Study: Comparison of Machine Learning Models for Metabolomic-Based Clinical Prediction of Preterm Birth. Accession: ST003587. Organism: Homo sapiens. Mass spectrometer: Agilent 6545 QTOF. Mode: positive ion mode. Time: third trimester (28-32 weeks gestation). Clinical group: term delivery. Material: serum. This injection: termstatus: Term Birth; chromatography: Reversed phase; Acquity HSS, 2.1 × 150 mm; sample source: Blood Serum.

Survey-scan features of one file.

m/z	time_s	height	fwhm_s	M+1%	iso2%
585.369	570	7.3e2	13	-	-
249.182	571	2.0e3	7	-	-
480.824	571	1.4e3	12	-	-
502.291	571	9.9e2	4	29	-
472.311	571	8.2e2	11	41	-
317.171	571	2.9e3	4	16	-
239.127	571	1.1e3	3	-	-
387.270	571	1.0e3	6	-	-
346.132	571	1.0e3	4	-	-
348.129	571	7.5e2	4	-	-
311.197	571	5.8e2	4	-	-
368.115	571	1.3e3	4	-	-
370.111	571	8.6e2	3	-	-
644.402	572	1.0e3	12	-	-
233.151	572	8.8e2	4	-	-
481.326	572	7.5e2	12	-	-
283.187	572	7.0e2	11	-	-
288.633	572	1.1e3	4	36	-
604.291	572	5.9e2	4	-	-
423.198	573	1.2e3	9	-	-
482.323	573	2.6e3	5	-	-
200.201	573	7.6e2	5	-	-
563.358	573	6.4e2	10	-	-
504.305	574	1.1e3	6	-	-
622.890	574	1.0e3	12	46	-
209.153	574	7.2e2	3	-	-
357.278	574	2.7e3	4	20	-
260.639	574	8.5e2	4	54	-
616.461	574	8.2e2	10	-	-
644.903	574	7.0e2	13	-	-
236.640	574	7.0e2	5	-	-
450.297	574	7.9e2	12	49	-
566.320	575	3.2e3	6	-	-
622.389	575	1.7e3	11	28	-
568.337	575	9.0e2	4	38	-
373.197	575	2.0e3	5	22	-
291.646	575	2.5e3	4	33	-
458.811	576	1.5e3	11	59	-
377.192	576	9.6e2	5	-	-
347.160	577	1.3e3	3	-	-
359.218	577	8.9e2	14	-	-
899.588	577	6.4e2	14	45	-
347.181	578	1.4e3	5	-	-
439.236	578	1.0e3	3	-	-
597.897	578	7.6e2	10	61	-
572.435	578	7.2e2	10	-	-
481.276	578	6.4e2	3	-	-
217.117	578	6.1e2	2	-	-
313.097	578	1.5e3	4	-	-
311.125	578	1.1e3	4	-	-
547.283	578	6.1e2	2	-	-
291.192	578	6.1e2	12	-	-
600.376	578	2.4e3	11	61	-
335.217	578	1.6e3	4	-	-
548.274	578	1.3e3	3	30	-
285.101	578	7.8e2	4	-	-
437.300	578	7.1e2	11	-	-
211.100	578	6.9e2	3	-	-
252.127	578	6.2e2	4	-	-
500.273	579	3.6e3	3	22	-
258.623	579	2.5e3	4	36	-
440.279	579	8.9e2	7	-	-
282.623	579	1.0e3	4	-	-
201.976	579	6.0e2	31	-	-
443.182	579	5.8e2	8	-	-
425.213	580	1.1e3	4	-	-
601.378	580	6.3e2	10	-	-
524.273	580	2.4e3	3	-	-
270.623	580	1.6e3	3	37	-
293.150	581	2.9e3	3	16	-
428.285	581	7.6e2	8	-	-
411.197	581	6.6e2	2	-	-
334.198	581	4.9e3	2	-	-
578.363	581	2.7e3	16	59	-
140.068	581	2.2e3	3	-	-
436.798	581	1.3e3	11	-	-
294.206	581	9.3e2	3	-	-
576.386	581	6.0e2	13	-	-
627.298	582	3.5e3	6	-	-
855.563	582	1.4e3	12	44	-
621.280	582	1.1e3	7	-	-
651.427	582	7.1e2	4	-	-
255.193	582	4.9e3	5	14	-
604.290	582	1.6e3	6	33	-
289.631	582	1.6e3	6	39	-
610.308	583	4.3e3	5	33	-
801.986	583	4.1e3	3	81	-
288.633	583	4.0e3	6	35	-
200.201	583	3.4e3	4	-	-
798.978	583	1.5e3	3	91	-
287.632	583	1.5e3	6	-	-
550.302	583	1.0e3	4	58	-
303.646	583	1.0e3	5	40	-
628.297	583	8.8e2	7	-	-
281.643	583	7.4e2	5	-	-
287.130	583	1.6e3	6	-	-
558.293	583	1.2e3	4	-	-
546.795	583	9.0e2	4	-	-
619.255	583	7.2e2	7	45	-
271.657	583	7.1e2	7	56	-
